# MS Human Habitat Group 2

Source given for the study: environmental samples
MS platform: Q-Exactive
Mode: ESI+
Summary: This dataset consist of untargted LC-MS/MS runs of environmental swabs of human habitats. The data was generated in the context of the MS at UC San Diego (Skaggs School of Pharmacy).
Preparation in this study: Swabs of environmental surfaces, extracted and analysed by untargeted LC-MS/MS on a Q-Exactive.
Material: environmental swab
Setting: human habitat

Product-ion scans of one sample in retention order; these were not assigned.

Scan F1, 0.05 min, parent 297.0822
Peak m/z,height
89.0610,216
91.0580,2400
99.0460,235
133.0667,294
147.9206,214
153.0917,231
155.0286,215
219.9621,240
225.0462,1346
265.0230,381
266.9998,2224
268.0007,320
281.0511,2576
282.0539,425
283.0299,10000
284.0298,2461
285.0330,933

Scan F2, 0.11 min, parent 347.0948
Peak m/z,height
79.9217,376
119.8688,377
195.8781,351
227.0238,993
229.0018,5718
247.0148,591
271.0269,4553
272.0317,858
287.0585,10000
288.0644,2245
318.6659,366
323.8347,406

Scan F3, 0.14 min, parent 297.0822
Peak m/z,height
91.0579,2269
107.0870,227
109.1023,259
225.0432,1403
226.0453,215
266.9989,3286
268.0036,635
269.0006,222
281.0558,2654
282.0560,661
283.0300,10000
284.0313,2710
285.0304,1079

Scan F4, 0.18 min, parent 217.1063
Peak m/z,height
83.0504,1692
87.0454,496
89.0242,371
89.0607,737
95.0502,435
97.0663,448
97.1027,388
101.0613,1656
111.0443,4375
119.0867,627
127.0771,484
129.0563,1753
129.0712,873
130.0332,1227
155.0701,7583
156.0751,547
173.0811,7847
180.9759,394
199.0979,676
202.0800,1251
203.1454,420
217.1043,10000

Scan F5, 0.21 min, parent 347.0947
Peak m/z,height
80.0800,270
122.8680,294
148.9813,331
187.1447,270
227.0249,1674
229.0013,4038
230.0043,510
271.0264,3489
272.0308,711
287.0582,10000
288.0634,2471
289.0603,433

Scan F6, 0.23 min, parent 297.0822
Peak m/z,height
91.0579,2269
225.0459,1086
227.0251,277
229.0039,221
265.0212,509
266.9987,3159
268.0040,980
281.0503,3127
282.0569,883
283.0016,491
283.0296,10000
284.0304,3096
285.0296,1208

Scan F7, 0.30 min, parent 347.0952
Peak m/z,height
155.8113,335
227.0257,1443
229.0012,4131
247.0157,679
271.0272,4575
272.0309,1350
287.0583,10000
288.0588,3325
298.3667,342

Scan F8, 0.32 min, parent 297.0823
Peak m/z,height
91.0580,2095
107.0508,209
225.0424,1366
265.0234,617
266.9989,2913
268.0033,814
281.0556,2561
282.0562,903
283.0017,635
283.0299,10000
284.0303,2893
285.0337,875

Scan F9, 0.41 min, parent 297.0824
Peak m/z,height
91.0580,2576
225.0426,1248
265.0240,308
266.9987,2976
268.0040,781
281.0504,2717
282.0558,880
283.0016,471
283.0296,10000
284.0310,3337
285.0290,1145

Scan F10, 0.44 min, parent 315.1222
Peak m/z,height
105.0351,1649
106.0387,214
137.8681,208
149.0597,10000
150.0651,1053

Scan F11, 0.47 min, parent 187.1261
Peak m/z,height
81.0710,271
83.0503,461
83.0862,2014
85.0298,318
88.0221,10000
95.0868,493
99.0817,287
101.0611,475
105.0353,255
109.0658,431
109.1024,423
111.0455,1123
113.0243,525
117.0709,261
123.0815,454
127.0766,299
129.0560,302
131.0866,332
141.0922,374
145.1028,310
167.0578,1194
187.1292,5513

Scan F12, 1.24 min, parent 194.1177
Peak m/z,height
89.0613,931
93.0714,135
107.0509,349
109.9607,179
133.0862,264
135.0460,5088
136.0495,515
141.9726,202
142.9806,183
149.9634,109
170.9758,416
172.9548,198
194.1208,10000

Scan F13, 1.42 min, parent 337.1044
Peak m/z,height
83.7633,534
120.6689,699
163.1345,563
170.5930,547
262.7031,696
296.1527,1085
306.4269,617
337.1038,10000

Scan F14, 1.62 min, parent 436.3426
Peak m/z,height
149.0233,10000
150.0287,1202
167.0361,1788
353.0739,307
419.5054,275

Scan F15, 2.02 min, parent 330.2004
Peak m/z,height
81.9146,263
83.0617,265
105.0346,585
124.0870,3586
125.0729,322
149.0596,10000
165.1136,3655
166.0993,1125
207.1239,4475
208.1299,391
308.9047,394

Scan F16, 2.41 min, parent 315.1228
Peak m/z,height
105.0350,1942
149.0597,10000
150.0651,1111
232.9312,257

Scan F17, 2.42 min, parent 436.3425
Peak m/z,height
115.8524,204
149.0233,10000
150.0288,1194
167.0361,1301
215.0155,225
284.3053,262
342.8003,264

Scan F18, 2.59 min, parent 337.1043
Peak m/z,height
149.0728,2671
159.0806,788
293.1414,569
304.1085,569
337.1039,10000

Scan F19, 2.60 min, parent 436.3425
Peak m/z,height
149.0233,10000
150.0285,1113
153.9284,285
167.0363,1534
234.2410,227

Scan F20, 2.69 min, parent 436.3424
Peak m/z,height
149.0233,10000
150.0288,1183
167.0359,1561
177.9794,258
270.1143,250
346.1686,329
351.2337,242

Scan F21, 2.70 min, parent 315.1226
Peak m/z,height
102.0926,289
105.0350,2041
149.0597,10000
150.0631,1151
232.9317,263

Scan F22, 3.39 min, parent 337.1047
Peak m/z,height
96.9844,567
137.9247,629
149.0725,1365
296.1537,1056
337.1046,10000

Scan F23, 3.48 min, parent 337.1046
Peak m/z,height
149.0730,2759
156.1368,533
215.2130,708
296.1533,828
304.7024,589
337.1044,10000

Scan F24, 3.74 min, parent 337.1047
Peak m/z,height
82.9624,427
98.0607,591
133.1543,494
149.0721,1971
225.0880,551
296.1552,746
324.2578,525
337.1043,10000

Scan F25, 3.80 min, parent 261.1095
Peak m/z,height
84.9609,487
86.0613,454
88.0768,981
90.9771,3394
92.0911,546
122.0825,550
149.0257,592
203.0725,500
214.2167,6274
220.9359,574
237.9118,795
258.7868,493
261.1089,10000

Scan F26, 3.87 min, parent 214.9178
Peak m/z,height
76.0807,943
81.0711,1152
84.9603,8110
92.0538,1537
95.0864,1849
102.9713,1229
120.8405,847
121.1421,895
142.0726,1075
155.0719,1076
157.0261,6860
158.9290,3232
176.1481,2126
176.9411,10000
194.9514,4526
204.9360,5229

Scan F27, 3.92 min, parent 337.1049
Peak m/z,height
149.0728,2468
186.0594,387
213.1171,390
250.9437,402
296.1542,837
337.1043,10000

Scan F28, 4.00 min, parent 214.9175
Peak m/z,height
80.9492,1121
81.0708,1588
84.9603,10000
92.0538,2563
95.0867,2888
102.9715,1227
109.1023,1981
123.0813,1180
127.1131,1571
157.0282,5693
158.9277,8169
176.1483,2197
176.9406,7295
194.9504,4114
204.9355,2581

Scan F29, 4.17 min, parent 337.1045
Peak m/z,height
82.9375,335
149.0726,1996
165.8177,417
213.1169,457
296.1510,1119
337.1037,10000

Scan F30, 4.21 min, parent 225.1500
Peak m/z,height
81.0710,478
83.0869,797
84.9607,622
90.9772,3254
93.0713,845
95.0868,903
99.0453,421
100.1135,1235
107.0866,463
109.1028,803
121.1027,917
123.0818,419
123.1181,370
124.0887,1143
125.0630,406
125.0726,1566
125.0974,324
162.0093,790
163.0043,781
207.0834,331
207.1406,685
225.1486,10000

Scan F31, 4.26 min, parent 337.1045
Peak m/z,height
149.0721,1367
189.8773,349
221.1646,370
226.8888,382
229.1988,442
296.1572,1760
337.1038,10000

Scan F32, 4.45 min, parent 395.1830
Peak m/z,height
89.0609,503
111.0116,422
133.0872,550
245.9774,467
289.6833,436
331.1942,590
379.3156,1577
395.1823,10000

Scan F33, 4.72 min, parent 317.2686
Peak m/z,height
81.0711,1056
83.0869,3286
85.0658,585
95.0868,837
97.1026,2952
109.1024,942
111.1179,1088
113.0600,10000
121.1023,796
123.1182,718
142.8275,499
147.1187,682
151.1135,614
245.2279,1306
263.2400,2371

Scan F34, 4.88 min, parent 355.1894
Peak m/z,height
89.0608,432
90.9772,3455
91.0584,416
133.0875,623
161.0976,408
163.0765,561
164.0854,1820
189.0922,704
191.1093,1765
193.1251,488
211.8739,409
213.1450,533
220.9382,2344
257.0829,627
281.1217,1815
285.1163,1354
288.9254,660
296.2972,522
299.1267,3655
300.1372,1494
308.9040,1586
355.1896,10000

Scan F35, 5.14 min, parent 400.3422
Peak m/z,height
109.1018,211
116.0714,315
172.1332,10000
173.1365,1177
284.2581,5400
285.2662,1121
296.2943,1975
297.2979,1509
309.1881,214
311.2968,344
355.1937,381
400.3417,6665

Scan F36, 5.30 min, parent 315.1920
Peak m/z,height
81.0709,237
95.0868,454
105.0337,1584
121.1024,205
123.1177,405
149.0597,10000
150.0630,1315
187.1135,259
213.1293,229
231.1411,769
268.3041,202
269.1946,643
271.1725,251
271.2074,224
285.1887,239
315.1915,5376

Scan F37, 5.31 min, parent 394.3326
Peak m/z,height
81.0712,214
85.1021,256
89.0603,1837
133.0877,892
149.0244,226
168.8374,173
239.1515,267
269.1941,203
287.2049,703
303.2336,656
333.2086,211
349.2355,1665
379.3130,679
394.3288,10000

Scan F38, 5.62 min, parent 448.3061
Peak m/z,height
145.0667,3391
145.0879,397
146.0702,399
201.1015,355
201.1273,10000
202.1305,1719
203.1433,539
217.0894,337
255.1384,407
257.1898,1608
258.1974,442
273.1481,2010
274.1522,487
283.1327,1087
301.1432,2151
302.1468,484
319.1537,6006
320.1571,1354
329.2106,915
357.2066,428
375.2165,5967
376.2200,2042

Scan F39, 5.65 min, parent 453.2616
Peak m/z,height
75.0965,133
81.0709,224
83.0867,147
85.0774,288
89.0610,556
95.0171,146
95.0866,366
101.0715,1099
103.0878,469
107.0876,161
107.9001,127
109.1027,157
112.0784,139
126.8971,238
133.0875,253
143.0717,125
204.1231,123
339.2256,138
413.2746,786
419.3160,138
453.2604,10000

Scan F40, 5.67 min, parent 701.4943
Peak m/z,height
89.0601,378
90.9771,4624
133.0860,246
327.2267,10000
328.2298,2057
351.2510,307
373.2322,9956
374.2354,2343
375.2381,216

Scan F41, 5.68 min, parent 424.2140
Peak m/z,height
85.1023,229
89.0603,1154
95.0867,215
109.1026,205
133.0875,495
149.0244,297
333.1519,853
335.1667,3994
336.1769,768
337.1820,10000
338.1854,2474
339.1908,511
353.1836,694
355.1926,9014
356.1959,2456
365.2177,218
378.2174,241

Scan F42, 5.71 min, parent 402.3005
Peak m/z,height
105.0704,351
129.0184,604
133.0648,6108
134.0683,688
141.0910,2329
157.0131,340
171.1382,238
185.0805,310
189.1273,2302
190.1304,383
245.1899,692
255.1374,363
273.1483,10000
274.1517,2297
329.2109,5654
330.2144,1547
338.3413,385
339.3446,250

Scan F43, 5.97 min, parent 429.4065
Peak m/z,height
81.0710,513
83.0867,607
85.0774,321
85.1021,336
87.0453,1111
95.0871,1198
97.0659,261
97.1027,1252
100.0767,330
107.0865,361
109.1026,1304
111.1175,909
121.1023,433
123.1177,287
148.1831,305
160.9514,1533
170.1554,463
201.2488,269
303.3086,653
321.3212,1801
338.3414,10000
339.3507,3159

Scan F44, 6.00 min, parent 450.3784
Peak m/z,height
81.0714,468
83.0867,526
85.0770,403
85.1028,2427
89.0613,10000
97.1024,530
107.0725,432
133.0877,4463
151.0977,437
177.1145,1821
195.1260,4995
203.1022,371
250.9068,373
383.1368,446
386.3428,390
405.3575,3530
406.3671,693
447.3509,482

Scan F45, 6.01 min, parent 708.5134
Peak m/z,height
87.0452,709
89.0604,2157
95.0174,698
117.0927,970
133.0877,1459
147.0471,1274
299.0678,302
327.0833,1036
383.1400,2588
384.1491,383
411.3531,287
439.2032,5957
440.2076,1539
495.2660,10000
496.2699,3396
551.3299,4873
552.3327,1841
607.3913,4153
608.3940,2443
609.4107,300
663.4517,3909
664.4601,2246

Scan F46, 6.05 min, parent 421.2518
Peak m/z,height
85.1022,450
89.0604,1473
95.0869,845
109.1024,431
133.0873,439
149.0254,2898
173.0130,895
174.9902,1359
177.0078,410
189.0082,1364
335.1667,1842
337.1825,2458
338.1899,434
339.1965,1415
341.2050,818
355.1929,2159
357.2084,10000
358.2119,3052
359.2087,3020
375.2173,4714
376.2285,1328
377.2260,1874

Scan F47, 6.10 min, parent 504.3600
Peak m/z,height
85.0771,579
89.0609,388
112.0884,357
133.0876,404
159.8875,320
235.0513,2603
291.1144,5029
292.1227,1426
301.1581,336
347.1767,10000
348.1873,2732
396.9058,332
403.2408,3711
404.2477,627
459.3013,3105
460.3105,616
504.3638,376

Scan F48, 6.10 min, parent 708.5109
Peak m/z,height
89.0601,320
327.0778,1067
383.1404,3130
384.1428,685
439.1447,251
439.2029,5703
440.2060,1886
495.2654,10000
496.2688,3733
497.2716,522
551.3284,4744
552.3312,1842
553.3456,231
607.3909,3823
608.3945,2068
609.4092,220
663.4526,3147
664.4568,1826
665.4597,310

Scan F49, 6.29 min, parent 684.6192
Peak m/z,height
81.0713,1707
83.0868,1409
85.1026,2537
89.0611,2029
91.0584,744
95.0859,2522
97.1023,733
99.0819,3862
109.1026,1956
117.0924,1276
123.1180,609
133.0871,1102
341.2744,1536
359.0323,1360
367.2880,563
383.3211,1458
411.3466,10000
412.3500,3569
439.3863,1860
523.4819,764
551.5037,3030
552.5176,2092

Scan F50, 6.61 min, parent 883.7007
Peak m/z,height
81.0710,1176
87.0451,1104
89.0602,5596
95.0175,4006
95.0867,1284
117.0924,1011
133.0877,2705
147.0382,1135
147.0473,4209
225.0443,1044
335.2227,2280
461.3636,1323
629.4917,1141
739.5987,980
753.5739,2659
781.6044,1010
782.6099,1246
795.6202,2710
865.7073,3640
866.7076,2563
867.6948,1088
883.7004,10000

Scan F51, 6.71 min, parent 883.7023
Peak m/z,height
81.0713,2338
83.0866,893
89.0612,3479
95.0173,2849
95.0870,2269
97.1023,1096
109.1021,1689
121.1025,992
147.0491,2869
335.2257,2544
461.3674,2201
656.5110,941
740.5959,997
753.5848,3232
754.5872,897
781.5988,3513
782.6000,1304
795.6111,4834
796.6179,3442
865.6855,3577
866.7097,3240
883.6974,10000

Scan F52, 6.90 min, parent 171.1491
Peak m/z,height
83.0871,710
85.0414,324
85.0776,409
86.0614,317
87.0563,222
89.0726,3906
97.0774,284
98.0731,332
100.1138,525
111.0935,745
112.0886,370
124.0888,482
126.1045,445
128.1454,312
130.0630,10000
154.1361,456
171.1519,5566

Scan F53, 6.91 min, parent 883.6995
Peak m/z,height
81.0705,1670
83.0869,1321
89.0610,1108
95.0165,1893
95.0869,1479
147.0490,1301
207.1022,1785
247.1347,1571
335.2253,1331
527.3807,1504
629.4845,1334
753.5976,1443
754.6040,1815
781.5960,10000
782.5977,6255
783.6191,1339
795.6100,9395
796.6144,6680
797.6384,1160
865.6884,3508
866.6908,2246
883.6979,8911

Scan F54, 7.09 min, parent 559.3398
Peak m/z,height
95.0506,290
127.0214,400
128.9246,512
149.0983,332
183.0858,221
188.9792,236
204.9573,861
222.9441,286
222.9645,5537
223.9670,428
224.9644,306
261.0209,264
278.9839,323
279.0270,10000
280.0300,1255
281.0227,458
335.0895,2012
336.0987,337

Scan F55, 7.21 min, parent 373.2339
Peak m/z,height
89.0607,374
90.9771,5962
327.2268,10000
328.2318,2491
351.7719,324
373.2371,1803

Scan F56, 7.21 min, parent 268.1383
Peak m/z,height
81.0711,645
89.0603,5991
90.9730,631
90.9770,4250
95.0868,2161
98.9844,7593
107.0866,528
108.0965,589
132.9891,715
133.0785,595
133.0874,3518
151.0977,1073
157.0082,584
167.1933,555
177.1130,559
185.0025,1099
195.1226,10000
213.1299,1036
223.1208,4026
228.2355,1337

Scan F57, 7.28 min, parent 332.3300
Peak m/z,height
81.0869,184
87.0451,258
91.0547,4587
92.0587,338
105.0346,310
119.0865,356
128.9548,270
129.9886,372
149.0597,7783
150.0649,343
240.2681,2854
241.2774,249
332.3309,10000

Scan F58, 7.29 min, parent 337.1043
Peak m/z,height
81.0709,316
83.0867,829
85.1022,353
87.0136,237
87.0449,269
89.0606,358
95.0866,756
95.1241,223
97.1023,309
101.0610,400
109.1028,393
135.0043,405
135.1181,472
149.1342,254
235.2943,224
247.1663,262
249.1740,222
321.3174,386
337.1037,10000

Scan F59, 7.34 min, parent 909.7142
Peak m/z,height
81.0714,3486
83.0871,1902
93.0715,1469
95.0872,3352
109.1016,1864
121.1030,2030
207.1028,2676
247.1349,1581
335.2191,1772
525.3671,2852
655.4893,1461
669.5061,1897
779.5814,10000
780.5968,7749
781.6187,2480
807.6099,6235
808.6125,3149
821.6261,6855
822.6288,4346
891.7010,3662
892.7062,2717
909.7142,8843

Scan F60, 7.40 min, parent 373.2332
Peak m/z,height
90.9772,7773
109.1033,457
179.0878,313
220.1745,334
327.1942,782
327.2271,10000
328.2299,2749
373.2351,2842

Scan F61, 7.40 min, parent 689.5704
Peak m/z,height
81.0709,743
85.1024,528
87.0454,1737
89.0611,543
95.0867,684
99.0817,836
115.0765,644
117.0927,2081
118.0947,429
175.1342,968
233.1776,557
294.7823,424
309.9367,527
387.1271,458
436.7893,519
579.5397,873
601.5306,601
689.5705,10000

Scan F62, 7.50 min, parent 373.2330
Peak m/z,height
90.9772,5762
327.2268,10000
328.2368,2148
329.2458,424
373.2367,2866

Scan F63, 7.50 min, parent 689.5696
Peak m/z,height
81.0711,761
87.0455,2371
89.0605,636
99.0816,1005
115.0769,1290
117.0925,3169
167.8412,570
175.1349,2052
204.1560,632
233.1771,869
383.3188,724
406.3111,746
579.5373,837
689.5712,10000
